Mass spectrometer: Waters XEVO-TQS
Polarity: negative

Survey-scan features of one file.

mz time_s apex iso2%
200.637 446 1.7e6 -
450.109 446 1.2e6 -
155.054 446 1.2e6 -
310.941 449 8.4e6 -
273.299 449 2.6e6 -
175.157 449 2.0e6 -
174.581 449 1.3e6 -
309.917 452 1.1e7 -
134.311 452 1.1e7 -
273.363 452 9.2e6 -
70.927 452 9.1e6 -
71.119 452 8.8e6 -
309.533 452 8.8e6 -
309.789 452 8.6e6 -
114.400 452 8.3e6 -
89.110 452 8.2e6 -
309.597 452 7.6e6 -
71.247 452 7.3e6 -
89.174 452 7.2e6 -
70.863 452 7.0e6 -
70.671 452 7.0e6 -
88.918 452 6.8e6 -
88.854 452 6.7e6 -
276.436 452 6.7e6 -
88.982 452 6.7e6 -
88.790 452 6.3e6 -
288.471 452 6.2e6 -
89.238 452 6.0e6 -
88.726 452 5.9e6 -
135.079 452 5.9e6 -
288.407 452 5.8e6 -
135.015 452 5.8e6 -
310.493 452 5.8e6 -
276.628 452 5.7e6 -
277.140 452 5.6e6 -
276.372 452 5.4e6 -
277.076 452 5.3e6 -
88.598 452 5.2e6 -
88.662 452 5.2e6 -
310.237 452 4.7e6 -
277.204 452 4.5e6 -
134.631 452 4.4e6 -
134.887 452 4.3e6 -
134.951 452 4.3e6 -
135.271 452 4.3e6 -
88.534 452 4.2e6 -
134.695 452 4.1e6 -
134.567 452 3.8e6 -
115.424 452 3.7e6 -
134.759 452 3.7e6 -
387.312 452 3.5e6 -
115.936 452 3.3e6 -
116.128 452 2.8e6 -
134.503 452 2.8e6 -
134.439 452 2.5e6 -
305.052 452 2.3e6 -
160.624 452 2.2e6 -
135.399 452 1.3e6 -
175.221 452 1.2e6 -
132.006 452 1.0e6 -
479.491 452 8.0e5 -
386.928 454 1.2e7 -
386.544 454 1.2e7 -
289.112 454 1.1e7 -
386.480 454 1.1e7 -
386.416 454 1.0e7 -
70.607 454 1.0e7 -
386.672 454 1.0e7 -
386.736 454 9.9e6 -
310.045 454 8.8e6 -
386.800 454 8.7e6 -
70.991 454 8.6e6 -
70.799 454 8.5e6 -
276.884 454 8.5e6 -
71.055 454 7.9e6 -
387.184 454 7.5e6 -
276.820 454 7.5e6 -
289.240 454 7.3e6 -
276.756 454 7.0e6 -
276.500 454 6.9e6 -
386.352 454 6.6e6 -
276.948 454 6.5e6 -
89.046 454 6.3e6 -
276.564 454 6.2e6 -
70.543 454 6.2e6 -
277.012 454 5.6e6 -
135.207 454 5.6e6 -
134.823 454 5.2e6 -
135.143 454 4.9e6 -
89.302 454 4.4e6 -
116.064 454 3.9e6 -
115.808 454 3.5e6 -
277.268 454 3.0e6 -
116.000 454 2.4e6 -
116.256 454 2.4e6 -
160.944 454 2.1e6 -
288.343 454 2.0e6 -
174.965 454 1.9e6 -
231.175 454 1.5e6 -
71.375 454 1.3e6 -
